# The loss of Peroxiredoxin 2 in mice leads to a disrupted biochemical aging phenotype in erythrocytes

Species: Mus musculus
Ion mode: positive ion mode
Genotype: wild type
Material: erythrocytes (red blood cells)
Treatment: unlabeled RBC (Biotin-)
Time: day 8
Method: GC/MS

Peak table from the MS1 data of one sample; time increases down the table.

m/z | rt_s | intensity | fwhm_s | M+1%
171.1 | 326 | 9.3e4 | 1 | -
227.1 | 326 | 9.2e4 | 1 | 16
174.2 | 326 | 9.0e4 | 1 | -
145.1 | 326 | 8.6e4 | 2 | -
150.1 | 326 | 6.5e4 | 2 | -
249.2 | 326 | 2.1e5 | 1 | -
100.0 | 326 | 1.4e5 | 1 | -
155.1 | 326 | 1.3e5 | 1 | -
120.0 | 326 | 7.0e4 | 5 | -
66.2 | 326 | 6.8e4 | 4 | -
124.9 | 327 | 7.8e4 | 2 | -
70.1 | 327 | 2.1e5 | 2 | -
99.1 | 327 | 1.4e5 | 2 | -
187.8 | 327 | 7.1e4 | 1 | -
112.2 | 327 | 6.7e4 | 2 | -
71.1 | 328 | 2.6e5 | 2 | -
56.1 | 328 | 2.4e5 | 2 | -
100.1 | 328 | 1.1e5 | 1 | -
98.1 | 328 | 6.6e4 | 3 | -
86.2 | 328 | 1.9e5 | 1 | -
84.1 | 328 | 1.9e5 | 2 | -
55.2 | 328 | 9.0e4 | 2 | -
96.1 | 328 | 7.2e4 | 1 | -
87.1 | 328 | 6.7e4 | 2 | -
281.1 | 329 | 2.4e5 | 2 | 20
131.3 | 329 | 8.7e4 | 2 | -
65.9 | 329 | 6.3e4 | 1 | -
193.2 | 330 | 8.4e4 | 1 | -
56.2 | 332 | 8.0e4 | 2 | -
206.3 | 332 | 7.2e4 | 2 | -
84.2 | 332 | 1.5e5 | 1 | -
66.1 | 332 | 6.7e4 | 1 | -
114.1 | 332 | 6.4e4 | 2 | -
102.1 | 332 | 7.1e4 | 1 | -
193.2 | 333 | 8.7e4 | 1 | -
86.1 | 333 | 7.6e4 | 5 | -
392.2 | 333 | 1.3e5 | 2 | -
208.2 | 334 | 2.3e5 | 2 | -
76.1 | 334 | 1.0e5 | 4 | -
149.2 | 334 | 9.8e4 | 1 | -
70.0 | 334 | 9.3e4 | 2 | -
190.3 | 334 | 7.5e4 | 2 | -
336.2 | 334 | 2.4e5 | 1 | -
191.2 | 334 | 2.2e5 | 1 | -
209.1 | 334 | 2.0e5 | 1 | -
206.1 | 334 | 1.7e5 | 1 | -
133.0 | 334 | 1.6e5 | 2 | -
188.5 | 334 | 1.6e5 | 1 | -
252.1 | 334 | 1.5e5 | 1 | 29
189.2 | 334 | 1.5e5 | 1 | -
193.1 | 334 | 1.5e5 | 1 | -
204.4 | 334 | 1.1e5 | 1 | -
71.3 | 334 | 9.8e4 | 1 | -
85.0 | 334 | 8.5e4 | 1 | -
210.1 | 334 | 7.9e4 | 2 | -
132.4 | 334 | 7.5e4 | 3 | -
187.8 | 334 | 7.4e4 | 3 | -
57.1 | 334 | 7.1e4 | 1 | -
251.1 | 334 | 6.8e4 | 1 | -
216.2 | 334 | 6.6e4 | 1 | -
339.8 | 334 | 6.5e4 | 2 | -
188.0 | 334 | 2.4e5 | 2 | -
146.2 | 334 | 1.6e5 | 4 | -
247.1 | 334 | 1.0e5 | 1 | -
59.1 | 334 | 1.0e5 | 2 | -
151.2 | 334 | 9.2e4 | 1 | -
172.1 | 334 | 8.4e4 | 2 | -
103.1 | 334 | 7.3e4 | 2 | -
117.0 | 334 | 7.1e4 | 1 | -
132.1 | 334 | 6.6e4 | 3 | -
95.3 | 334 | 6.3e4 | 1 | -
96.2 | 334 | 6.2e4 | 2 | -
95.9 | 336 | 7.5e4 | 1 | -
208.0 | 337 | 9.0e4 | 2 | -
186.3 | 337 | 6.5e4 | 2 | -
56.1 | 338 | 1.3e5 | 2 | -
188.2 | 338 | 1.1e5 | 2 | -
196.3 | 338 | 6.1e4 | 1 | -
197.3 | 338 | 1.3e5 | 1 | -
69.3 | 338 | 1.0e5 | 1 | -
120.1 | 338 | 8.7e4 | 5 | -
96.1 | 338 | 7.1e4 | 2 | -
206.7 | 338 | 1.8e5 | 2 | -
221.3 | 338 | 1.3e5 | 1 | 25
193.2 | 338 | 1.2e5 | 1 | -
131.1 | 338 | 1.2e5 | 2 | -
191.1 | 338 | 1.1e5 | 3 | -
266.3 | 338 | 9.9e4 | 2 | -
243.1 | 338 | 9.8e4 | 1 | -
57.1 | 338 | 8.9e4 | 2 | -
150.1 | 338 | 8.8e4 | 2 | -
175.1 | 338 | 8.8e4 | 1 | -
86.2 | 338 | 7.4e4 | 1 | -
168.1 | 338 | 7.0e4 | 1 | -
134.2 | 338 | 7.0e4 | 1 | -
176.2 | 338 | 6.5e4 | 1 | -
134.9 | 338 | 6.1e4 | 2 | -
146.3 | 339 | 2.8e5 | 2 | -
100.1 | 339 | 2.1e5 | 1 | -
281.4 | 339 | 1.9e5 | 1 | 24
133.1 | 339 | 1.8e5 | 2 | -
266.0 | 339 | 1.2e5 | 2 | -
117.1 | 339 | 1.1e5 | 2 | -
177.2 | 339 | 1.0e5 | 1 | -
78.1 | 339 | 9.5e4 | 2 | -
130.5 | 339 | 8.8e4 | 1 | -
58.1 | 339 | 8.5e4 | 1 | -
178.1 | 339 | 6.6e4 | 1 | -
281.1 | 339 | 2.8e5 | 2 | 16
283.2 | 339 | 1.0e5 | 1 | -
280.8 | 339 | 1.3e5 | 2 | -
66.0 | 339 | 8.3e4 | 4 | -
209.1 | 339 | 1.0e5 | 2 | -
76.7 | 341 | 1.1e5 | 2 | -
55.2 | 341 | 7.0e4 | 1 | -
239.3 | 341 | 6.7e4 | 1 | -
56.1 | 342 | 2.1e5 | 2 | -
265.1 | 342 | 6.2e4 | 2 | -
100.1 | 342 | 2.7e5 | 1 | -
66.3 | 342 | 8.0e4 | 2 | -
86.2 | 343 | 9.4e4 | 1 | -
66.0 | 344 | 6.3e4 | 4 | -
218.2 | 344 | 9.9e4 | 1 | -
206.2 | 344 | 6.3e4 | 2 | -
131.1 | 345 | 6.3e4 | 4 | -
72.1 | 345 | 2.0e5 | 2 | -
174.3 | 345 | 6.8e4 | 1 | -
130.2 | 345 | 1.8e5 | 1 | -
202.2 | 345 | 1.5e5 | 1 | 18
221.1 | 345 | 8.6e4 | 2 | -
129.2 | 345 | 6.4e4 | 2 | -
71.4 | 346 | 6.6e4 | 2 | -
59.1 | 346 | 8.9e4 | 2 | -
89.2 | 346 | 6.5e4 | 1 | -
146.3 | 346 | 1.5e5 | 2 | -
198.1 | 346 | 1.2e5 | 1 | 14
72.2 | 347 | 1.5e5 | 5 | -
66.2 | 347 | 8.0e4 | 3 | -
255.1 | 348 | 2.2e5 | 2 | 11
132.9 | 348 | 1.5e5 | 1 | -
227.1 | 348 | 9.8e4 | 2 | -
270.3 | 348 | 9.0e4 | 1 | -
226.2 | 348 | 6.6e4 | 1 | -
195.0 | 348 | 6.3e4 | 2 | -
191.8 | 348 | 6.2e4 | 2 | -
281.2 | 348 | 1.7e5 | 2 | -
210.2 | 348 | 1.4e5 | 1 | -
282.1 | 348 | 8.1e4 | 1 | -
135.0 | 348 | 6.8e4 | 2 | -
76.5 | 348 | 6.3e4 | 2 | -
243.2 | 348 | 7.5e4 | 1 | -
206.1 | 348 | 7.1e4 | 1 | -
133.1 | 349 | 7.0e4 | 5 | -
172.4 | 349 | 1.1e5 | 1 | -
252.6 | 349 | 1.1e5 | 2 | -
253.2 | 349 | 2.5e5 | 1 | 17
56.1 | 349 | 1.9e5 | 1 | -
161.2 | 349 | 9.2e4 | 1 | -
58.1 | 349 | 8.8e4 | 2 | -
170.2 | 349 | 8.6e4 | 1 | -
131.1 | 349 | 8.4e4 | 1 | -
145.1 | 349 | 8.1e4 | 2 | -
144.3 | 349 | 7.1e4 | 1 | -
177.1 | 349 | 6.5e4 | 1 | -
173.2 | 350 | 1.7e5 | 2 | -
120.0 | 350 | 8.1e4 | 1 | -
327.1 | 350 | 7.0e4 | 1 | -
70.1 | 350 | 6.7e4 | 1 | -
191.2 | 351 | 1.0e5 | 2 | -
209.1 | 351 | 1.0e5 | 4 | -
192.2 | 351 | 8.9e4 | 3 | -
148.6 | 351 | 6.3e4 | 2 | -
120.1 | 351 | 7.5e4 | 1 | -
206.2 | 353 | 8.3e4 | 1 | -
170.2 | 354 | 6.3e4 | 1 | -
148.9 | 356 | 6.2e4 | 2 | -
189.2 | 356 | 1.6e5 | 2 | -
146.1 | 356 | 1.5e5 | 1 | -
171.1 | 356 | 9.8e4 | 1 | -
71.9 | 356 | 7.8e4 | 1 | -
72.2 | 356 | 1.5e5 | 2 | -
206.6 | 356 | 1.5e5 | 2 | -
96.2 | 357 | 9.1e4 | 2 | -
93.1 | 357 | 6.4e4 | 2 | -
210.2 | 358 | 7.7e4 | 1 | -
205.7 | 358 | 6.7e4 | 2 | -
98.1 | 358 | 1.8e5 | 1 | -
52.1 | 358 | 6.4e4 | 1 | -
188.0 | 359 | 1.0e5 | 2 | -
131.2 | 359 | 6.2e4 | 1 | -
84.5 | 359 | 6.2e4 | 2 | -
72.1 | 359 | 2.6e5 | 3 | -
99.1 | 359 | 1.9e5 | 2 | -
66.3 | 359 | 1.1e5 | 2 | -
70.1 | 359 | 1.1e5 | 2 | -
208.8 | 359 | 6.5e4 | 2 | -
59.1 | 359 | 1.8e5 | 2 | -
130.1 | 359 | 1.7e5 | 2 | -
133.1 | 359 | 1.5e5 | 2 | -
132.1 | 359 | 1.4e5 | 1 | -
131.0 | 359 | 1.2e5 | 1 | -
100.0 | 359 | 1.1e5 | 2 | -
204.2 | 359 | 8.3e4 | 1 | -
58.2 | 359 | 8.3e4 | 4 | -
79.0 | 359 | 8.2e4 | 2 | -
84.0 | 359 | 8.0e4 | 1 | -
60.1 | 359 | 7.2e4 | 1 | -
145.1 | 360 | 1.6e5 | 2 | -
188.2 | 360 | 1.3e5 | 2 | -
71.1 | 360 | 1.1e5 | 1 | -
76.1 | 360 | 1.0e5 | 1 | -
66.9 | 360 | 9.9e4 | 1 | -
52.1 | 360 | 9.0e4 | 2 | -
117.2 | 360 | 8.3e4 | 1 | -
86.0 | 360 | 7.0e4 | 2 | -
170.3 | 360 | 9.5e4 | 2 | -
87.2 | 360 | 8.8e4 | 2 | -
78.0 | 360 | 7.2e4 | 3 | -
56.2 | 360 | 1.2e5 | 2 | -
198.1 | 360 | 9.5e4 | 1 | -
114.1 | 361 | 9.0e4 | 2 | -
68.8 | 361 | 7.8e4 | 2 | -
209.2 | 361 | 1.2e5 | 2 | -
192.1 | 362 | 2.3e5 | 1 | -
191.1 | 362 | 1.5e5 | 2 | -
163.1 | 362 | 8.9e4 | 1 | -
123.2 | 362 | 6.8e4 | 1 | -
179.3 | 362 | 6.4e4 | 1 | -
177.0 | 362 | 7.0e4 | 1 | 23
179.0 | 363 | 8.8e4 | 1 | -
237.2 | 363 | 8.2e4 | 1 | -
84.1 | 363 | 8.4e4 | 2 | -
75.9 | 363 | 7.2e4 | 4 | -
85.8 | 364 | 8.8e4 | 1 | -
120.1 | 364 | 7.8e4 | 2 | -
51.1 | 365 | 6.2e4 | 1 | -
237.2 | 365 | 8.4e4 | 1 | -
190.5 | 366 | 7.6e4 | 1 | -
72.6 | 367 | 2.9e5 | 3 | -
206.6 | 367 | 1.9e5 | 2 | -
145.7 | 367 | 7.5e4 | 2 | -
58.1 | 368 | 8.0e4 | 3 | -
216.3 | 368 | 9.3e4 | 1 | -
56.1 | 368 | 8.3e4 | 1 | -
95.8 | 368 | 7.1e4 | 1 | -
169.6 | 369 | 1.4e5 | 2 | -
143.1 | 369 | 8.2e4 | 1 | -
115.1 | 369 | 1.5e5 | 1 | -
59.1 | 369 | 1.5e5 | 1 | -
128.2 | 369 | 1.4e5 | 1 | -
114.1 | 369 | 1.2e5 | 1 | -
129.0 | 369 | 8.1e4 | 2 | -
96.3 | 369 | 6.7e4 | 2 | -
196.3 | 369 | 9.2e4 | 1 | -
201.2 | 370 | 8.7e4 | 1 | -
174.3 | 370 | 1.4e5 | 1 | -
96.1 | 370 | 9.0e4 | 1 | -
130.0 | 371 | 9.8e4 | 2 | -
280.3 | 372 | 2.5e5 | 1 | -
114.1 | 372 | 1.8e5 | 2 | -
279.3 | 372 | 1.2e5 | 2 | -
197.0 | 372 | 2.7e5 | 1 | 17
89.9 | 372 | 2.5e5 | 1 | -
290.1 | 372 | 2.3e5 | 1 | -
188.2 | 372 | 2.2e5 | 1 | -
113.1 | 372 | 1.9e5 | 1 | -
175.4 | 372 | 1.7e5 | 2 | -
84.2 | 372 | 1.7e5 | 1 | -
288.0 | 372 | 1.4e5 | 1 | -
266.4 | 372 | 1.4e5 | 1 | -
238.1 | 372 | 1.2e5 | 1 | -
278.3 | 372 | 1.2e5 | 1 | -
305.2 | 372 | 9.7e4 | 1 | -
220.0 | 372 | 9.1e4 | 1 | -
52.1 | 372 | 8.3e4 | 1 | -
201.4 | 372 | 8.2e4 | 2 | -
53.1 | 372 | 7.1e4 | 1 | -
50.4 | 372 | 6.4e4 | 2 | -
287.1 | 372 | 2.8e5 | 1 | -
268.1 | 372 | 2.7e5 | 1 | -
60.1 | 372 | 2.5e5 | 1 | -
153.0 | 372 | 2.5e5 | 1 | -
166.1 | 372 | 2.4e5 | 1 | -
102.1 | 372 | 2.2e5 | 1 | -
79.0 | 372 | 2.2e5 | 1 | -
150.0 | 372 | 2.1e5 | 2 | -
85.2 | 372 | 2.1e5 | 2 | -
310.7 | 372 | 2.0e5 | 1 | -
66.0 | 372 | 2.0e5 | 1 | -
175.0 | 372 | 1.9e5 | 1 | -
164.1 | 372 | 1.9e5 | 1 | -
106.0 | 372 | 1.7e5 | 2 | -
126.1 | 372 | 1.6e5 | 1 | -
160.9 | 372 | 1.6e5 | 1 | -
129.2 | 372 | 1.6e5 | 1 | -
254.1 | 372 | 1.5e5 | 2 | -
51.1 | 372 | 1.5e5 | 1 | -
290.6 | 372 | 1.4e5 | 1 | -
144.5 | 372 | 1.4e5 | 1 | -
112.2 | 372 | 1.4e5 | 1 | -
63.1 | 372 | 1.4e5 | 1 | -
309.4 | 372 | 1.3e5 | 2 | -
308.5 | 372 | 1.3e5 | 1 | -
88.1 | 372 | 1.3e5 | 1 | -
86.2 | 372 | 1.1e5 | 1 | -
108.1 | 372 | 1.1e5 | 1 | -
54.1 | 372 | 1.0e5 | 1 | -
143.3 | 372 | 1.0e5 | 2 | -
186.0 | 372 | 9.9e4 | 1 | -
62.1 | 372 | 8.7e4 | 1 | -
109.0 | 372 | 8.6e4 | 1 | -
185.1 | 372 | 8.3e4 | 1 | -
229.1 | 372 | 7.4e4 | 1 | -
277.3 | 372 | 6.9e4 | 2 | -
67.2 | 372 | 6.7e4 | 3 | -
83.2 | 372 | 6.2e4 | 2 | -
203.2 | 372 | 2.6e5 | 1 | -
270.0 | 372 | 2.4e5 | 1 | -
152.1 | 372 | 1.9e5 | 1 | -
202.4 | 372 | 1.7e5 | 1 | -
101.1 | 372 | 1.6e5 | 1 | -
169.9 | 372 | 1.6e5 | 2 | -
288.9 | 372 | 1.4e5 | 2 | -
144.2 | 372 | 1.4e5 | 2 | -
184.0 | 372 | 1.3e5 | 1 | -
252.5 | 372 | 1.2e5 | 1 | -
219.2 | 372 | 1.1e5 | 1 | -
160.4 | 372 | 1.1e5 | 1 | -
218.5 | 372 | 9.5e4 | 2 | -
217.3 | 372 | 9.4e4 | 1 | -
239.1 | 372 | 9.2e4 | 1 | -
251.9 | 372 | 8.1e4 | 1 | -
186.6 | 372 | 8.0e4 | 1 | -
154.1 | 372 | 6.4e4 | 2 | -
305.9 | 372 | 6.3e4 | 1 | -
157.7 | 373 | 1.7e5 | 1 | -
159.2 | 373 | 8.9e4 | 2 | -
160.1 | 373 | 1.3e5 | 3 | -
69.1 | 374 | 2.8e5 | 2 | -
68.3 | 374 | 1.1e5 | 2 | -
98.2 | 374 | 7.4e4 | 4 | -
128.1 | 374 | 1.9e5 | 2 | -
100.1 | 374 | 1.8e5 | 2 | -
126.4 | 374 | 1.5e5 | 1 | -
99.1 | 374 | 1.1e5 | 2 | -
297.6 | 374 | 9.7e4 | 1 | -
171.1 | 374 | 1.0e5 | 1 | -
169.4 | 374 | 1.0e5 | 2 | -
96.3 | 374 | 9.8e4 | 1 | -
84.0 | 375 | 6.5e4 | 2 | -
197.2 | 375 | 1.1e5 | 2 | -
197.1 | 375 | 7.3e4 | 2 | -
66.2 | 376 | 8.0e4 | 1 | -
193.1 | 377 | 6.7e4 | 2 | -
206.6 | 377 | 1.5e5 | 3 | -
280.7 | 377 | 6.2e4 | 3 | -
208.1 | 378 | 1.5e5 | 4 | -
69.4 | 378 | 7.7e4 | 1 | -
96.1 | 378 | 9.0e4 | 1 | -
192.1 | 379 | 8.9e4 | 4 | -
96.2 | 379 | 9.4e4 | 1 | -
189.2 | 380 | 1.5e5 | 1 | -
191.1 | 380 | 1.1e5 | 4 | -
114.2 | 380 | 1.0e5 | 1 | -
132.7 | 380 | 7.1e4 | 1 | -
263.3 | 380 | 9.2e4 | 1 | -
221.2 | 380 | 8.1e4 | 2 | -
58.2 | 380 | 6.4e4 | 4 | -
188.2 | 380 | 8.9e4 | 3 | -
148.9 | 380 | 6.6e4 | 4 | -
209.0 | 381 | 8.0e4 | 1 | -
120.1 | 382 | 7.8e4 | 5 | -
169.2 | 382 | 7.8e4 | 1 | -
341.3 | 382 | 6.6e4 | 1 | -
218.2 | 383 | 9.6e4 | 1 | -
68.5 | 383 | 6.5e4 | 2 | -
158.2 | 383 | 1.7e5 | 1 | 8
146.5 | 385 | 8.7e4 | 2 | -
316.2 | 385 | 1.7e5 | 1 | 18
266.2 | 385 | 1.5e5 | 1 | -
74.1 | 385 | 1.8e5 | 3 | -
151.1 | 385 | 7.5e4 | 1 | -
168.2 | 385 | 7.1e4 | 1 | -
155.0 | 385 | 6.4e4 | 1 | -
100.2 | 385 | 9.4e4 | 2 | -
72.1 | 386 | 2.2e5 | 5 | -
340.9 | 386 | 8.9e4 | 2 | -
216.2 | 386 | 1.3e5 | 1 | -
140.5 | 386 | 1.1e5 | 1 | -
217.3 | 386 | 1.0e5 | 1 | -
141.1 | 386 | 1.9e5 | 1 | -
66.2 | 386 | 1.1e5 | 1 | -
191.2 | 387 | 9.3e4 | 4 | -
111.4 | 387 | 1.5e5 | 1 | -
133.3 | 387 | 8.9e4 | 2 | -
206.4 | 387 | 8.7e4 | 6 | -
223.0 | 387 | 7.8e4 | 1 | -
84.1 | 387 | 1.4e5 | 1 | -
78.0 | 387 | 7.3e4 | 3 | -
96.1 | 388 | 2.9e5 | 1 | -
